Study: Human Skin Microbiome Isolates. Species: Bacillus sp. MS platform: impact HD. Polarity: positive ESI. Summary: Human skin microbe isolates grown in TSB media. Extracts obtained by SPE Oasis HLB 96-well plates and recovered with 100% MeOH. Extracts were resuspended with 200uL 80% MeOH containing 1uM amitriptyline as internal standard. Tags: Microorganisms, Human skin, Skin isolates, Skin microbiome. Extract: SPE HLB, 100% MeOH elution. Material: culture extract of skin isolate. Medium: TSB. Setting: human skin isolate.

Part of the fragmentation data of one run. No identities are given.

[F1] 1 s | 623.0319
ions = {289.9309: 7, 290.9140: 5, 331.9438: 13, 351.9510: 10, 353.9454: 5, 373.9582: 5, 393.9638: 22, 395.9595: 4, 413.9707: 16, 415.9664: 14, 455.9835: 20, 457.9778: 6, 475.9895: 21, 477.9857: 39, 540.0046: 100, 541.0066: 9, 558.0152: 34, 623.0315: 80}

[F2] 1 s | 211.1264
ions = {70.0319: 49, 86.0655: 15, 98.0310: 41, 104.9840: 12, 110.0335: 9, 112.9640: 7, 114.0652: 22, 122.9979: 25, 127.0593: 11, 134.9977: 15, 138.1039: 83, 153.0419: 10, 154.0514: 100, 155.1316: 18, 166.1010: 8, 183.1291: 35, 194.0983: 12, 211.1264: 71}

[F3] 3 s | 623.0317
ions = {289.9308: 6, 290.9149: 5, 331.9441: 12, 333.9398: 4, 351.9515: 9, 353.9474: 5, 393.9638: 22, 413.9706: 15, 415.9656: 14, 455.9830: 22, 457.9785: 7, 475.9900: 24, 477.9858: 41, 478.9855: 4, 540.0039: 100, 541.0075: 9, 558.0151: 33, 623.0317: 82}

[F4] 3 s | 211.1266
ions = {70.0314: 61, 72.0111: 10, 86.0663: 14, 98.0306: 40, 114.0640: 33, 114.9704: 7, 116.9862: 12, 122.9971: 19, 134.9999: 10, 138.1037: 78, 139.1036: 8, 153.0441: 15, 154.0509: 100, 155.0558: 9, 155.1320: 25, 183.1290: 41, 194.0981: 11, 211.1268: 88}

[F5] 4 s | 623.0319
ions = {287.9346: 4, 289.9314: 7, 290.9158: 4, 331.9438: 12, 351.9514: 9, 353.9469: 5, 393.9636: 22, 395.9601: 4, 413.9707: 15, 415.9660: 14, 455.9831: 18, 457.9780: 6, 475.9894: 22, 477.9852: 37, 540.0037: 100, 541.0065: 8, 558.0151: 34, 623.0318: 83}

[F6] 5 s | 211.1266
ions = {70.0314: 86, 72.0113: 12, 86.0658: 30, 98.0312: 37, 111.9999: 14, 114.0640: 41, 116.9854: 11, 122.9974: 28, 127.0605: 12, 134.9986: 22, 138.1036: 86, 153.0435: 22, 154.0505: 100, 155.1318: 24, 166.1001: 14, 183.1297: 35, 194.0982: 12, 211.1263: 80}

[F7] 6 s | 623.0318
ions = {269.9237: 4, 289.9314: 5, 329.9476: 4, 331.9441: 10, 351.9512: 9, 373.9555: 4, 393.9636: 20, 395.9588: 4, 413.9699: 13, 415.9660: 14, 455.9829: 19, 457.9778: 5, 475.9897: 22, 477.9847: 36, 540.0034: 100, 541.0050: 9, 558.0145: 34, 623.0314: 85}

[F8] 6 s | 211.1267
ions = {70.0317: 41, 86.0656: 16, 98.0305: 34, 104.9852: 7, 111.9987: 8, 114.0645: 33, 116.9855: 11, 122.9977: 23, 134.9967: 17, 138.1037: 53, 148.9867: 7, 153.0426: 9, 154.0508: 100, 155.0585: 10, 155.1313: 16, 183.1283: 36, 194.0974: 10, 211.1263: 81}

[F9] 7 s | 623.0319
ions = {125.9659: 4, 269.9239: 5, 289.9314: 7, 290.9158: 4, 331.9439: 12, 351.9518: 9, 393.9640: 23, 395.9587: 4, 413.9710: 14, 415.9657: 13, 455.9824: 19, 457.9786: 7, 475.9890: 22, 477.9862: 38, 540.0038: 100, 541.0051: 8, 558.0150: 32, 623.0313: 89}

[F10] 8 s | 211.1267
ions = {70.0317: 50, 86.0649: 14, 92.9901: 13, 98.0308: 31, 104.9843: 13, 112.0005: 7, 114.0639: 31, 122.9976: 30, 132.9817: 7, 134.9982: 18, 138.1032: 57, 153.0428: 14, 154.0510: 100, 155.0558: 10, 155.1307: 18, 161.0147: 6, 183.1288: 38, 211.1262: 70}

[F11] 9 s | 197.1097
ions = {70.0320: 47, 72.0484: 13, 72.9024: 7, 92.9913: 7, 98.0311: 31, 98.9465: 16, 100.0456: 15, 124.0862: 59, 124.9919: 11, 132.9332: 16, 136.9960: 13, 137.0465: 8, 141.1142: 13, 150.9444: 17, 153.0438: 21, 154.0515: 100, 169.1118: 35, 197.1086: 31}

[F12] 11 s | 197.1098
ions = {70.0311: 37, 72.0481: 8, 98.0309: 30, 98.9463: 7, 102.9672: 6, 111.9564: 5, 112.0007: 8, 124.0858: 42, 124.9940: 6, 132.9336: 15, 137.0479: 7, 141.1132: 13, 150.9451: 13, 153.0433: 12, 154.0507: 100, 169.1118: 24, 180.0816: 5, 197.1095: 29}

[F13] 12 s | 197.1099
ions = {70.0320: 37, 72.0485: 11, 72.9034: 7, 98.0308: 27, 98.9465: 17, 100.0469: 9, 111.9994: 12, 124.0860: 63, 126.0535: 8, 132.9343: 26, 134.9744: 7, 141.1146: 17, 150.9462: 15, 153.0437: 16, 154.0509: 100, 155.0545: 8, 169.1123: 37, 197.1112: 44}

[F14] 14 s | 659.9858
ions = {90.9464: 22, 104.9640: 29, 149.9932: 10, 158.9421: 30, 172.9593: 49, 186.9764: 36, 191.0578: 100, 192.0597: 9, 207.0303: 14, 219.0647: 28, 226.9358: 22, 230.9221: 34, 240.9514: 84, 244.9396: 16, 254.9688: 57, 268.9833: 15, 295.9960: 8, 365.0939: 12}

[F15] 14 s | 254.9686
ions = {70.0317: 3, 98.0308: 12, 122.0701: 4, 123.0291: 2, 125.0451: 24, 126.0488: 2, 154.0512: 2, 166.1127: 3, 167.0966: 40, 168.0997: 7, 194.1097: 13, 195.0939: 100, 196.0972: 19, 197.1077: 3}

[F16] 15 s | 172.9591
ions = {70.0312: 18, 78.0105: 3, 80.0242: 5, 81.0225: 4, 94.0365: 7, 95.0358: 3, 106.0380: 6, 107.0412: 4, 116.0438: 3, 124.0497: 10, 125.0526: 6, 134.0356: 62, 135.0389: 100, 136.0403: 8, 137.0034: 4, 152.0478: 9, 153.0502: 15, 171.0426: 8}

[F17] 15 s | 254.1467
ions = {70.0319: 5, 97.0466: 2, 98.0309: 16, 122.0706: 4, 125.0453: 25, 154.0515: 3, 166.1128: 4, 167.0968: 44, 168.0999: 3, 194.1100: 12, 195.0941: 100, 196.0973: 7, 197.1078: 2, 254.1466: 8}

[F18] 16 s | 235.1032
ions = {70.0318: 5, 81.0132: 3, 82.0211: 9, 83.0287: 6, 93.0148: 6, 110.0437: 100, 111.0467: 5, 121.0137: 4, 137.0465: 3, 138.0413: 3, 149.0473: 4, 154.0510: 6, 162.0808: 17, 166.0397: 5, 207.1061: 8, 217.0909: 9, 235.1031: 52}

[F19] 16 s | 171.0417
ions = {79.0229: 2, 80.0180: 2, 94.0355: 2, 106.0374: 6, 123.0414: 2, 124.0495: 8, 134.0354: 100, 135.0392: 15, 152.0480: 19, 153.0510: 3, 171.0420: 2}

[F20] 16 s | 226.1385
ions = {70.0319: 14, 84.0495: 13, 98.0310: 7, 112.0487: 8, 125.0451: 100, 126.0486: 5, 127.0599: 3, 136.0881: 4, 141.0782: 8, 153.0430: 8, 154.0510: 48, 155.0546: 3, 169.0759: 8, 181.1132: 18, 209.1106: 86, 210.1141: 5, 211.1261: 4, 226.1381: 5}

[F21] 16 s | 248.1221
ions = {70.0325: 18, 82.0207: 8, 84.0495: 14, 110.0435: 100, 111.0449: 8, 112.0836: 7, 116.0422: 6, 118.0584: 9, 122.0461: 6, 127.0596: 6, 130.0383: 6, 130.9771: 13, 166.0412: 9, 175.0996: 9, 178.1131: 26, 181.0767: 10, 182.0805: 17, 223.1374: 11}

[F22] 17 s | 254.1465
ions = {70.0318: 5, 98.0308: 15, 122.0701: 4, 125.0452: 27, 154.0512: 3, 166.1124: 4, 167.0966: 45, 168.0997: 4, 169.1117: 2, 194.1097: 12, 195.0938: 100, 196.0973: 7, 197.1081: 3, 254.1462: 9}

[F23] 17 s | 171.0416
ions = {79.0226: 2, 94.0354: 2, 106.0370: 5, 123.0421: 3, 124.0496: 8, 134.0353: 100, 135.0390: 12, 152.0477: 17, 153.0517: 2, 171.0418: 2}

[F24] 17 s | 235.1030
ions = {70.0320: 5, 81.0130: 4, 82.0213: 9, 83.0287: 7, 93.0148: 5, 110.0437: 100, 111.0464: 3, 121.0137: 4, 137.0463: 2, 138.0421: 2, 146.0369: 4, 149.0473: 4, 154.0509: 5, 162.0804: 15, 166.0404: 5, 207.1057: 6, 217.0916: 7, 235.1030: 44}

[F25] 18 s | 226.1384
ions = {70.0319: 15, 84.0500: 13, 98.0307: 7, 112.0487: 7, 125.0452: 100, 126.0493: 4, 127.0601: 4, 136.0879: 4, 141.0781: 6, 153.0426: 9, 154.0508: 51, 155.0558: 3, 169.0759: 6, 181.1134: 17, 209.1107: 76, 210.1144: 4, 211.1260: 4, 226.1386: 4}

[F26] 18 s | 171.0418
ions = {70.0315: 4, 77.0066: 3, 79.0229: 4, 80.0185: 2, 81.0259: 3, 94.0349: 4, 96.0509: 2, 106.0373: 6, 123.0417: 3, 124.0492: 9, 134.0352: 100, 135.0390: 16, 152.0471: 18, 153.0516: 3, 171.0423: 2}

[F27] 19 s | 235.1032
ions = {70.0317: 5, 81.0129: 3, 82.0207: 7, 83.0292: 7, 93.0145: 6, 110.0436: 100, 111.0459: 3, 121.0131: 3, 137.0459: 3, 138.0418: 3, 146.0366: 7, 149.0476: 3, 154.0509: 6, 162.0804: 18, 166.0399: 4, 207.1057: 7, 217.0916: 5, 235.1029: 45}

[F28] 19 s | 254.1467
ions = {70.0315: 4, 98.0308: 12, 110.0439: 4, 122.0703: 4, 125.0451: 21, 166.1127: 5, 167.0962: 42, 168.0994: 2, 194.1096: 14, 195.0938: 100, 196.0974: 8, 197.1059: 2, 254.1461: 8}

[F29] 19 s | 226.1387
ions = {70.0326: 16, 84.0501: 11, 98.0313: 13, 99.0264: 4, 99.0620: 4, 112.0480: 7, 125.0452: 100, 126.0484: 6, 127.0609: 4, 136.0871: 5, 141.0786: 28, 153.0425: 11, 154.0508: 50, 169.0760: 21, 181.1135: 20, 209.1108: 82, 210.1147: 7, 226.1377: 6}

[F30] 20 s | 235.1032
ions = {70.0319: 6, 81.0131: 3, 82.0211: 9, 83.0291: 6, 93.0150: 6, 110.0436: 100, 111.0465: 4, 121.0132: 4, 137.0463: 3, 138.0418: 3, 149.0478: 3, 154.0509: 6, 162.0806: 18, 166.0396: 6, 190.0783: 2, 207.1060: 9, 217.0909: 9, 235.1030: 57}

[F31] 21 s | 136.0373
ions = {66.9950: 3, 91.0245: 3, 91.9943: 19, 94.0110: 6, 109.0226: 4, 110.0081: 3, 119.0086: 100, 120.0128: 3, 136.0372: 39}

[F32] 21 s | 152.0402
ions = {70.0314: 8, 77.0064: 7, 79.0224: 8, 80.0178: 6, 82.0340: 12, 94.0345: 7, 106.0369: 19, 108.0150: 27, 109.0214: 7, 110.0075: 39, 123.0398: 10, 127.0624: 11, 128.0204: 7, 133.0254: 21, 134.0350: 63, 135.0054: 100, 135.0344: 7, 150.0539: 30}

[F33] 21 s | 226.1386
ions = {70.0318: 12, 84.0496: 10, 98.0312: 4, 112.0483: 7, 125.0451: 100, 126.0494: 5, 136.0873: 4, 153.0432: 8, 154.0510: 47, 155.0551: 3, 181.1134: 17, 209.1105: 84, 210.1137: 4, 226.1381: 5}

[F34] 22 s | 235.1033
ions = {70.0318: 6, 81.0131: 4, 82.0213: 9, 83.0290: 8, 93.0150: 7, 110.0437: 100, 111.0461: 4, 121.0133: 5, 137.0461: 3, 138.0419: 3, 146.0367: 5, 149.0480: 3, 154.0506: 5, 162.0804: 13, 166.0392: 4, 207.1059: 6, 217.0914: 7, 235.1031: 38}

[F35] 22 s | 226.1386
ions = {70.0319: 14, 84.0496: 12, 98.0307: 4, 112.0483: 6, 125.0452: 100, 126.0496: 5, 136.0874: 4, 153.0430: 9, 154.0511: 53, 155.0546: 3, 181.1133: 19, 209.1105: 84, 210.1136: 5, 226.1386: 6}

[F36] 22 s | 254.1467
ions = {70.0318: 4, 97.0466: 2, 98.0309: 15, 122.0702: 4, 125.0453: 23, 154.0508: 2, 166.1124: 5, 167.0966: 51, 168.0999: 4, 194.1097: 18, 195.0940: 100, 196.0974: 7, 220.0917: 2, 254.1465: 10}

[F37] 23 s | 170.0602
ions = {70.0321: 18, 72.0115: 4, 79.0239: 3, 80.0186: 3, 81.0260: 3, 95.0277: 2, 96.0511: 4, 98.0314: 5, 106.0365: 6, 110.0472: 2, 120.0556: 2, 123.0428: 4, 124.0499: 10, 134.0355: 100, 135.0399: 4, 152.0480: 16}

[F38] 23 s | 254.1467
ions = {70.0317: 5, 97.0469: 2, 98.0308: 18, 122.0703: 6, 125.0452: 29, 154.0510: 3, 166.1123: 6, 167.0965: 58, 168.0995: 4, 194.1098: 19, 195.0939: 100, 196.0973: 8, 220.0910: 2, 254.1463: 10}

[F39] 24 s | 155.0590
ions = {68.0158: 4, 70.0316: 73, 80.0171: 4, 82.0341: 48, 83.0400: 4, 85.0096: 12, 92.9894: 9, 97.0464: 4, 98.0301: 7, 99.0628: 11, 110.0335: 6, 123.0305: 4, 125.0448: 3, 127.0612: 49, 130.0381: 6, 136.0497: 4, 153.0414: 4, 155.0589: 100}

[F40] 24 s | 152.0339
ions = {70.0313: 63, 82.0352: 32, 85.0076: 14, 94.0105: 20, 108.0148: 42, 110.0067: 40, 110.0319: 8, 119.0076: 9, 123.0397: 11, 127.0615: 47, 133.0247: 19, 135.0051: 100, 136.0093: 10, 136.0480: 9, 136.0753: 9, 148.0401: 10, 150.0547: 63, 152.0357: 17}

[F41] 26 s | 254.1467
ions = {70.0317: 4, 98.0309: 12, 122.0703: 4, 125.0451: 24, 154.0509: 3, 166.1124: 2, 167.0965: 37, 168.0994: 3, 194.1094: 8, 195.0937: 100, 196.0968: 7, 254.1461: 8}

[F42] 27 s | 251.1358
ions = {70.0317: 4, 98.0308: 10, 110.0435: 16, 122.0703: 3, 125.0452: 22, 167.0966: 33, 178.1132: 5, 194.1094: 7, 195.0938: 100, 196.0974: 4, 251.1353: 3}

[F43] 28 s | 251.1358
ions = {70.0319: 4, 98.0308: 9, 110.0436: 22, 122.0704: 2, 125.0452: 22, 154.0516: 2, 167.0966: 32, 178.1134: 8, 194.1095: 6, 195.0938: 100, 196.0974: 5, 251.1353: 4}

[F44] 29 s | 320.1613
ions = {70.0322: 6, 98.0312: 16, 107.0207: 14, 112.0594: 5, 120.0540: 11, 127.0615: 5, 134.0348: 4, 136.0517: 16, 146.0355: 5, 155.0596: 17, 188.0874: 8, 216.0854: 19, 233.1122: 47, 234.1171: 7, 261.1092: 100, 262.1128: 14, 303.1341: 5, 320.1614: 23}

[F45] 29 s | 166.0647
ions = {77.0064: 5, 79.0226: 5, 91.0242: 10, 93.0401: 9, 95.0194: 3, 102.0178: 3, 103.0257: 98, 104.0292: 5, 105.0168: 3, 118.0387: 2, 119.0464: 3, 120.0543: 100, 121.0579: 6}

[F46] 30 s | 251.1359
ions = {70.0319: 3, 83.0289: 2, 98.0306: 9, 110.0437: 25, 122.0709: 3, 125.0452: 23, 130.9769: 3, 136.0515: 3, 148.9889: 2, 154.0501: 3, 166.0396: 2, 167.0964: 33, 178.1130: 8, 194.1098: 6, 195.0938: 100, 196.0973: 4, 251.1357: 5}

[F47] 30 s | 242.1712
ions = {84.0498: 36, 85.0089: 14, 86.0650: 24, 112.0008: 9, 112.0486: 22, 113.0079: 18, 113.0802: 65, 125.0449: 35, 141.0779: 96, 152.1207: 46, 153.0796: 10, 169.0758: 13, 170.0843: 14, 180.1181: 8, 181.0772: 100, 197.1458: 49, 225.1427: 81, 242.1710: 8}

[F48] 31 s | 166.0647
ions = {70.0317: 2, 77.0061: 5, 79.0224: 5, 91.0242: 12, 93.0399: 8, 95.0200: 3, 102.0180: 2, 103.0257: 100, 104.0293: 6, 105.0165: 2, 118.0390: 2, 119.0467: 3, 120.0544: 100, 121.0576: 6}

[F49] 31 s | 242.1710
ions = {84.0498: 30, 85.0084: 13, 86.0655: 23, 112.0486: 28, 113.0067: 15, 113.0796: 48, 114.0142: 9, 120.0537: 9, 125.0451: 41, 141.0782: 90, 152.1202: 47, 169.0752: 11, 170.0828: 13, 180.1159: 7, 181.0765: 100, 197.1461: 47, 225.1432: 82, 242.1700: 8}

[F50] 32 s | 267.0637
ions = {70.0324: 14, 98.0304: 20, 100.0464: 13, 105.0416: 13, 107.0215: 28, 110.0436: 17, 120.0543: 100, 125.0458: 12, 129.0774: 14, 130.9756: 24, 136.0390: 23, 148.9892: 17, 166.0633: 15, 176.0350: 18, 183.1283: 36, 203.0596: 13, 211.1266: 51, 267.0630: 12}

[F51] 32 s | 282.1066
ions = {70.0325: 2, 84.0500: 3, 92.9913: 2, 94.0101: 2, 98.9455: 2, 110.0432: 3, 119.0095: 3, 120.0542: 2, 130.9764: 12, 136.0372: 100, 137.0412: 4, 148.9892: 8, 150.0541: 64, 151.0563: 3, 167.0021: 3, 169.0766: 3, 191.0025: 3}

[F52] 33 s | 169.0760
ions = {70.0317: 100, 72.0114: 21, 92.0268: 3, 96.0513: 20, 98.0303: 30, 103.0259: 23, 104.0291: 49, 119.0438: 4, 120.0542: 16, 121.0574: 42, 124.0505: 6, 125.0808: 4, 134.0354: 4, 141.0786: 10, 152.0489: 6, 154.0524: 4, 167.0596: 4, 169.0756: 48}

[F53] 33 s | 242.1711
ions = {84.0495: 27, 85.0088: 15, 86.0657: 23, 92.9901: 9, 112.0486: 24, 113.0072: 17, 113.0800: 61, 114.0156: 11, 125.0450: 33, 141.0783: 97, 152.1198: 36, 153.0799: 13, 169.0760: 14, 170.0840: 13, 180.1185: 9, 181.0770: 100, 197.1458: 44, 225.1436: 68}

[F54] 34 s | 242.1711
ions = {84.0495: 44, 85.0088: 20, 86.0660: 27, 92.9903: 10, 96.0509: 10, 112.0010: 13, 112.0482: 30, 113.0068: 23, 113.0801: 58, 114.0150: 11, 125.0456: 23, 141.0780: 100, 152.1208: 37, 169.0767: 18, 170.0843: 19, 181.0767: 73, 197.1462: 65, 225.1428: 94}

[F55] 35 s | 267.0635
ions = {70.0314: 14, 86.0658: 11, 98.0310: 24, 105.0411: 17, 107.0217: 24, 110.0438: 19, 113.0792: 11, 120.0538: 22, 125.0449: 12, 130.9763: 35, 136.0374: 15, 138.1034: 11, 141.0779: 12, 148.9887: 21, 166.1018: 12, 183.1290: 70, 209.1108: 12, 211.1260: 100}

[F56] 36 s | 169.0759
ions = {70.0320: 100, 71.0349: 4, 72.0109: 16, 84.0498: 4, 96.0510: 32, 98.0305: 48, 104.0314: 4, 115.0260: 4, 121.0511: 5, 122.0577: 4, 124.0496: 5, 134.0348: 7, 141.0785: 10, 151.0623: 4, 152.0454: 3, 154.0504: 4, 167.0589: 4, 169.0759: 39}

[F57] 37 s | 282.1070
ions = {84.0493: 2, 86.0303: 2, 86.0651: 3, 110.0437: 5, 119.0092: 5, 120.0543: 4, 130.9762: 11, 133.0520: 2, 136.0375: 100, 137.0395: 2, 148.9895: 12, 150.0543: 94, 151.0570: 5, 167.0004: 4, 191.0025: 5, 209.0155: 4}

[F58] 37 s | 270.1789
ions = {70.0319: 6, 84.0493: 5, 86.0655: 5, 98.0308: 31, 110.0370: 5, 113.0804: 6, 115.0592: 4, 136.0366: 7, 138.1038: 14, 141.0781: 16, 148.9895: 5, 166.1011: 16, 183.1289: 89, 184.1318: 7, 211.1265: 100, 212.1288: 8, 253.1520: 4, 270.1789: 21}

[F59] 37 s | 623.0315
ions = {287.9356: 5, 289.9310: 8, 290.9146: 5, 331.9445: 13, 351.9510: 10, 373.9550: 5, 393.9635: 26, 395.9598: 5, 413.9703: 17, 415.9657: 15, 455.9828: 21, 457.9792: 7, 475.9900: 24, 477.9858: 39, 540.0038: 100, 541.0065: 9, 558.0144: 32, 623.0312: 79}

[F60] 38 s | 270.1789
ions = {70.0319: 4, 86.0660: 6, 98.0305: 25, 110.0322: 5, 113.0795: 5, 125.0449: 3, 130.9769: 5, 136.0367: 3, 138.1040: 11, 141.0782: 14, 148.9887: 3, 166.1006: 14, 183.1294: 71, 184.1331: 9, 211.1265: 100, 212.1301: 7, 253.1508: 4, 270.1786: 15}

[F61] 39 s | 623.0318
ions = {125.9657: 6, 269.9236: 6, 289.9317: 7, 290.9150: 5, 331.9444: 14, 351.9511: 10, 393.9638: 25, 395.9601: 5, 413.9702: 15, 415.9659: 14, 455.9826: 23, 457.9789: 6, 475.9889: 23, 477.9850: 39, 540.0038: 100, 541.0065: 9, 558.0148: 34, 623.0314: 79}

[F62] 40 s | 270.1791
ions = {70.0321: 4, 84.0501: 4, 86.0661: 8, 98.0304: 27, 110.0398: 4, 113.0796: 8, 115.0595: 3, 125.0452: 3, 130.9764: 5, 138.1029: 12, 141.0780: 15, 166.1015: 15, 183.1291: 74, 184.1327: 8, 211.1265: 100, 212.1305: 11, 253.1498: 6, 270.1790: 13}

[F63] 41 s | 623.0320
ions = {269.9237: 4, 289.9312: 8, 290.9154: 4, 291.9262: 4, 331.9439: 12, 351.9514: 8, 393.9636: 23, 395.9604: 5, 413.9707: 16, 415.9666: 14, 455.9833: 19, 457.9793: 6, 475.9895: 22, 477.9857: 39, 540.0039: 100, 541.0069: 9, 558.0152: 33, 623.0317: 88}

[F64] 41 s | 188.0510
ions = {91.0238: 10, 103.0259: 3, 115.0271: 17, 116.0325: 4, 117.0407: 10, 118.0385: 100, 119.0420: 4, 142.0406: 18, 143.0492: 52, 144.0567: 31, 145.0591: 2, 146.0368: 56, 147.0399: 5, 170.0386: 15, 188.0512: 4}

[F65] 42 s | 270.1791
ions = {70.0320: 5, 86.0654: 6, 98.0312: 20, 110.0411: 3, 112.0590: 3, 113.0805: 6, 115.0600: 4, 125.0455: 3, 138.1035: 11, 141.0789: 13, 148.9888: 3, 166.1008: 15, 183.1291: 74, 184.1325: 6, 211.1263: 100, 212.1295: 9, 253.1510: 4, 270.1782: 13}

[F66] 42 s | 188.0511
ions = {91.0240: 24, 115.0273: 41, 116.0334: 7, 117.0308: 22, 118.0384: 100, 119.0415: 5, 127.0284: 2, 141.0330: 2, 142.0410: 24, 143.0491: 70, 144.0562: 22, 146.0364: 23, 155.0378: 4, 170.0387: 9}

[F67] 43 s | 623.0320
ions = {125.9661: 4, 269.9235: 4, 287.9359: 4, 289.9305: 7, 331.9445: 12, 351.9519: 7, 393.9637: 22, 395.9593: 4, 413.9713: 13, 415.9663: 14, 455.9818: 21, 457.9792: 8, 475.9899: 20, 477.9856: 39, 540.0037: 100, 541.0070: 11, 558.0160: 31, 623.0313: 83}

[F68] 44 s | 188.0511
ions = {91.0241: 24, 103.0251: 3, 115.0272: 44, 116.0328: 8, 117.0310: 21, 118.0384: 100, 119.0416: 5, 127.0283: 2, 128.0248: 2, 141.0336: 2, 142.0413: 25, 143.0490: 71, 144.0564: 21, 146.0363: 24, 155.0375: 3, 170.0386: 7}

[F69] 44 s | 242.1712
ions = {84.0495: 36, 85.0085: 16, 86.0656: 24, 96.0514: 5, 112.0485: 21, 113.0070: 23, 113.0803: 51, 114.0142: 8, 141.0782: 100, 142.0822: 7, 152.1205: 42, 169.0755: 12, 170.0841: 14, 180.1187: 8, 197.1456: 53, 225.1430: 89, 226.1464: 5, 242.1722: 8}

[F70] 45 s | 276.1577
ions = {84.0497: 28, 91.0242: 74, 112.0485: 20, 113.0077: 15, 120.0547: 100, 129.0771: 10, 130.0400: 25, 147.0675: 12, 168.0681: 11, 175.0657: 82, 176.0686: 8, 186.1076: 42, 203.0633: 12, 214.1046: 9, 231.1331: 41, 259.1291: 88, 260.1326: 9, 276.1577: 9}

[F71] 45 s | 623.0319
ions = {289.9307: 9, 290.9163: 4, 329.9482: 4, 331.9431: 13, 351.9505: 9, 353.9451: 4, 373.9565: 5, 393.9632: 24, 413.9706: 15, 415.9662: 14, 455.9815: 21, 457.9773: 7, 475.9890: 23, 477.9851: 40, 540.0033: 100, 541.0054: 8, 558.0146: 32, 623.0311: 83}

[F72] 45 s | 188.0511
ions = {91.0242: 26, 115.0270: 49, 116.0336: 7, 117.0316: 21, 118.0384: 100, 119.0416: 5, 127.0283: 2, 128.0251: 3, 142.0411: 26, 143.0491: 75, 144.0560: 23, 146.0367: 25, 155.0374: 2, 170.0388: 8}

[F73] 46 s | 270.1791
ions = {70.0317: 4, 86.0660: 5, 98.0312: 23, 110.0371: 3, 113.0801: 5, 115.0596: 4, 129.0775: 3, 138.1038: 14, 141.0782: 14, 165.1169: 3, 166.1010: 13, 182.1458: 3, 183.1292: 83, 184.1325: 8, 211.1267: 100, 212.1286: 10, 253.1529: 7, 270.1785: 18}

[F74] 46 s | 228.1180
ions = {70.0318: 7, 73.0071: 4, 84.0492: 4, 85.0087: 27, 86.0655: 19, 96.0511: 15, 113.0078: 13, 113.0801: 55, 114.0824: 3, 122.9966: 4, 124.9932: 5, 125.0458: 4, 134.9991: 3, 141.0782: 100, 142.0806: 5, 159.0710: 6, 169.0756: 15, 211.0903: 16}
